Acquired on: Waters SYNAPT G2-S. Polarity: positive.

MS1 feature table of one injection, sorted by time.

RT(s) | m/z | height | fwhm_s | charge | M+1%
463 | 255.063 | 5.9e2 | 11 | - | -
465 | 111.038 | 1.0e3 | 11 | - | -
465 | 141.953 | 7.0e2 | 16 | - | -
467 | 229.139 | 7.4e3 | 15 | 1 | 12
467 | 243.118 | 8.3e2 | 9 | - | -
467 | 158.185 | 5.6e2 | 9 | - | -
470 | 137.982 | 1.7e3 | 105 | - | -
479 | 227.058 | 6.1e2 | 7 | - | -
481 | 185.111 | 3.6e3 | 5 | 1 | 6
485 | 104.065 | 7.3e2 | 8 | - | -
486 | 257.136 | 9.3e3 | 9 | 1 | 12
486 | 236.166 | 1.6e3 | 19 | - | -
486 | 141.978 | 4.6e2 | 22 | - | -
492 | 177.123 | 1.2e3 | 7 | - | -
492 | 84.953 | 1.1e3 | 183 | - | -
493 | 331.213 | 6.0e3 | 8 | 1 | 18
493 | 347.185 | 7.2e2 | 6 | - | -
496 | 255.120 | 1.8e3 | 7 | 1 | 11
496 | 280.097 | 9.5e2 | 89 | - | -
498 | 179.102 | 6.3e2 | 8 | - | -
499 | 329.198 | 1.3e3 | 9 | 1 | 18
501 | 191.139 | 6.7e2 | 56 | - | -
502 | 161.092 | 1.3e3 | 7 | - | -
502 | 171.145 | 7.7e2 | 11 | - | -
502 | 104.003 | 6.6e2 | 7 | - | -
502 | 133.059 | 5.2e2 | 7 | - | -
503 | 105.027 | 8.7e2 | 8 | - | -
505 | 233.077 | 1.2e4 | 7 | 1 | 12
505 | 149.054 | 4.6e3 | 8 | 1 | 15
505 | 118.059 | 6.2e2 | 11 | - | -
510 | 428.289 | 8.0e2 | 10 | - | -
513 | 277.106 | 1.5e3 | 6 | - | -
513 | 213.107 | 9.2e2 | 16 | - | -
514 | 288.218 | 3.5e3 | 5 | - | -
515 | 301.164 | 9.2e2 | 7 | - | -
515 | 108.999 | 6.6e2 | 5 | - | -
515 | 130.960 | 5.6e2 | 40 | - | -
517 | 232.988 | 3.2e3 | 7 | - | -
517 | 234.984 | 2.2e3 | 7 | - | -
517 | 170.993 | 1.0e3 | 8 | - | -
517 | 254.970 | 4.8e2 | 6 | - | -
521 | 113.957 | 2.0e3 | 29 | - | -
523 | 174.008 | 6.0e2 | 25 | - | -
523 | 138.036 | 5.3e2 | 17 | - | -
525 | 389.258 | 1.1e3 | 8 | - | -
526 | 252.025 | 7.1e2 | 20 | 1 | 22
528 | 315.181 | 8.5e3 | 6 | 1 | 13
528 | 446.301 | 1.3e3 | 6 | - | -
528 | 252.027 | 6.3e2 | 22 | - | -
528 | 331.155 | 6.1e2 | 6 | - | -
528 | 353.252 | 5.1e2 | 6 | - | -
529 | 96.954 | 3.8e3 | 183 | - | -
529 | 151.052 | 5.3e2 | 15 | - | -
534 | 137.036 | 4.1e3 | 36 | - | -
534 | 76.998 | 7.0e2 | 38 | - | -
535 | 178.064 | 6.0e2 | 34 | - | -
537 | 487.330 | 4.3e4 | 7 | 1 | 27
537 | 469.318 | 3.4e4 | 7 | 1 | 29
537 | 394.282 | 2.1e4 | 7 | 1 | 28
537 | 412.293 | 1.9e4 | 7 | 1 | 25
537 | 545.338 | 1.4e4 | 7 | 1 | 27
537 | 505.342 | 1.4e4 | 7 | 1 | 30
537 | 281.147 | 9.6e3 | 6 | - | -
537 | 337.256 | 7.1e3 | 6 | 1 | 25
537 | 561.309 | 6.1e3 | 7 | 1 | 33
537 | 272.141 | 3.2e3 | 6 | - | -
537 | 263.135 | 2.5e3 | 6 | - | -
537 | 366.285 | 1.1e3 | 6 | - | -
537 | 577.277 | 1.0e3 | 6 | - | -
537 | 270.617 | 9.2e2 | 6 | - | -
537 | 430.304 | 8.3e2 | 6 | - | -
537 | 233.099 | 5.8e2 | 7 | - | -
539 | 138.039 | 6.4e2 | 18 | - | -
539 | 173.160 | 5.2e2 | 5 | - | -
541 | 428.289 | 2.4e3 | 7 | 1 | 19
541 | 313.165 | 1.5e3 | 9 | - | -
543 | 226.178 | 1.1e3 | 5 | - | -
543 | 410.277 | 6.6e2 | 7 | - | -
544 | 266.172 | 8.3e2 | 6 | - | -
544 | 139.983 | 1.0e3 | 57 | 1 | 18
549 | 91.047 | 4.6e2 | 12 | - | -
552 | 412.295 | 1.5e6 | 8 | - | -
552 | 430.305 | 9.2e5 | 8 | 1 | 31
552 | 413.297 | 8.6e5 | 8 | 1 | 16
552 | 488.312 | 6.4e5 | 8 | 1 | 26
552 | 337.257 | 5.4e5 | 8 | 1 | 24
552 | 504.286 | 2.5e5 | 8 | 1 | 26
552 | 319.245 | 1.7e5 | 8 | 1 | 23
552 | 209.130 | 7.3e4 | 8 | 1 | 15
552 | 448.317 | 5.6e4 | 8 | 1 | 26
552 | 969.622 | 5.1e4 | 8 | - | -
552 | 227.141 | 3.4e4 | 8 | - | -
552 | 211.145 | 1.5e4 | 8 | - | -
552 | 183.113 | 1.5e4 | 8 | - | -
552 | 199.145 | 1.5e4 | 8 | 1 | 14
552 | 293.228 | 1.4e4 | 8 | - | -
552 | 213.161 | 1.3e4 | 8 | 1 | 15
552 | 394.281 | 1.2e4 | 8 | 1 | 25
552 | 295.207 | 1.2e4 | 8 | - | -
552 | 165.065 | 1.2e4 | 8 | - | -
552 | 225.162 | 1.2e4 | 8 | - | -
552 | 141.064 | 1.1e4 | 8 | - | -
552 | 355.268 | 1.1e4 | 8 | 1 | 26
552 | 169.096 | 1.1e4 | 8 | - | -
552 | 179.081 | 1.0e4 | 8 | - | -
552 | 223.146 | 1.0e4 | 8 | - | -
552 | 128.056 | 1.0e4 | 8 | - | -
552 | 157.096 | 9.4e3 | 8 | - | -
552 | 241.157 | 8.1e3 | 8 | - | -
552 | 185.129 | 8.0e3 | 8 | - | -
552 | 171.112 | 7.2e3 | 8 | - | -
552 | 520.250 | 7.2e3 | 12 | 1 | 25
552 | 178.073 | 7.1e3 | 8 | - | -
552 | 197.129 | 7.0e3 | 8 | - | -
552 | 370.244 | 6.9e3 | 8 | - | -
552 | 237.162 | 6.8e3 | 8 | 1 | 21
552 | 241.194 | 6.4e3 | 8 | - | -
552 | 142.072 | 6.2e3 | 8 | - | -
552 | 243.173 | 5.7e3 | 9 | 1 | 21
552 | 143.080 | 5.3e3 | 8 | - | -
552 | 194.105 | 4.8e3 | 12 | - | -
552 | 195.113 | 4.8e3 | 8 | - | -
552 | 167.080 | 4.7e3 | 8 | - | -
552 | 145.096 | 4.7e3 | 8 | - | -
552 | 466.328 | 4.6e3 | 12 | - | -
552 | 129.063 | 4.6e3 | 8 | - | -
552 | 304.193 | 4.4e3 | 8 | - | -
552 | 255.174 | 3.9e3 | 8 | - | -
552 | 717.974 | 3.8e3 | 6 | - | -
552 | 302.177 | 3.8e3 | 8 | 1 | 23
552 | 253.194 | 3.5e3 | 8 | - | -
552 | 249.163 | 3.1e3 | 8 | - | -
552 | 115.048 | 3.0e3 | 8 | - | -
552 | 131.080 | 2.6e3 | 8 | - | -
552 | 170.102 | 2.5e3 | 8 | - | -
552 | 309.223 | 2.4e3 | 6 | - | -
552 | 173.128 | 2.4e3 | 9 | - | -
552 | 332.226 | 2.2e3 | 8 | - | -
552 | 281.227 | 2.2e3 | 8 | - | -
552 | 201.160 | 2.1e3 | 8 | - | -
552 | 472.337 | 2.1e3 | 8 | - | -
552 | 76.032 | 1.9e3 | 6 | - | -
552 | 182.103 | 1.9e3 | 14 | - | -
552 | 483.221 | 1.8e3 | 12 | 1 | 45
552 | 119.080 | 1.7e3 | 8 | - | -
552 | 147.112 | 1.5e3 | 9 | - | -
552 | 192.077 | 1.4e3 | 8 | - | -
552 | 133.095 | 1.4e3 | 12 | - | -
552 | 215.140 | 1.3e3 | 8 | - | -
552 | 177.123 | 1.0e3 | 9 | - | -
552 | 105.063 | 9.3e2 | 9 | - | -
552 | 149.092 | 8.9e2 | 6 | - | -
552 | 135.111 | 8.8e2 | 12 | - | -
552 | 118.059 | 8.3e2 | 12 | - | -
552 | 117.063 | 7.4e2 | 17 | - | -
552 | 238.142 | 7.1e2 | 6 | - | -
552 | 515.249 | 6.4e2 | 10 | - | -
552 | 486.267 | 6.0e2 | 6 | - | -
554 | 485.303 | 1.7e4 | 12 | 2 | 61
554 | 243.628 | 9.0e3 | 14 | 2 | 24
554 | 234.623 | 6.0e3 | 14 | 2 | 28
554 | 501.232 | 5.9e3 | 12 | 1 | 46
554 | 524.249 | 2.6e3 | 12 | 1 | 29
554 | 225.617 | 1.9e3 | 14 | 2 | 36
554 | 232.122 | 1.7e3 | 14 | - | -
554 | 233.121 | 1.2e3 | 12 | - | -
554 | 412.325 | 8.3e2 | 12 | - | -
554 | 270.963 | 7.4e2 | 8 | - | -
554 | 242.105 | 7.1e2 | 14 | - | -
556 | 252.634 | 9.1e3 | 14 | 2 | 32
556 | 519.245 | 6.4e3 | 14 | - | -
556 | 997.623 | 4.4e3 | 12 | 1 | 55
556 | 526.269 | 2.7e3 | 16 | 1 | 29
556 | 510.296 | 2.6e3 | 11 | 1 | 40
556 | 1013.599 | 1.9e3 | 11 | - | -
556 | 511.759 | 1.1e3 | 7 | - | -
556 | 542.245 | 6.8e2 | 14 | - | -
556 | 233.100 | 6.2e2 | 14 | - | -
556 | 299.112 | 5.1e2 | 9 | - | -
563 | 373.225 | 1.4e3 | 8 | - | -
565 | 213.144 | 1.3e4 | 8 | 1 | 10
565 | 105.027 | 1.1e3 | 15 | - | -
565 | 215.123 | 6.0e2 | 33 | - | -
567 | 163.071 | 1.2e3 | 17 | 1 | 18
569 | 218.152 | 5.1e2 | 15 | - | -
572 | 261.110 | 1.8e4 | 13 | 1 | 11
572 | 277.082 | 4.9e2 | 14 | - | -
574 | 84.953 | 8.9e2 | 59 | - | -
576 | 239.088 | 7.0e2 | 61 | - | -
576 | 229.140 | 6.1e2 | 40 | - | -
578 | 504.285 | 1.5e3 | 16 | - | -
578 | 283.153 | 1.0e3 | 17 | - | -
581 | 464.295 | 4.5e3 | 8 | - | -
581 | 250.177 | 2.1e3 | 10 | 1 | 17
581 | 308.209 | 5.8e2 | 22 | 1 | 30
581 | 175.145 | 5.2e2 | 12 | - | -
581 | 141.953 | 5.1e2 | 29 | - | -
584 | 192.135 | 1.4e3 | 10 | - | -
584 | 273.168 | 6.3e2 | 68 | - | -
588 | 259.094 | 1.5e3 | 7 | - | -
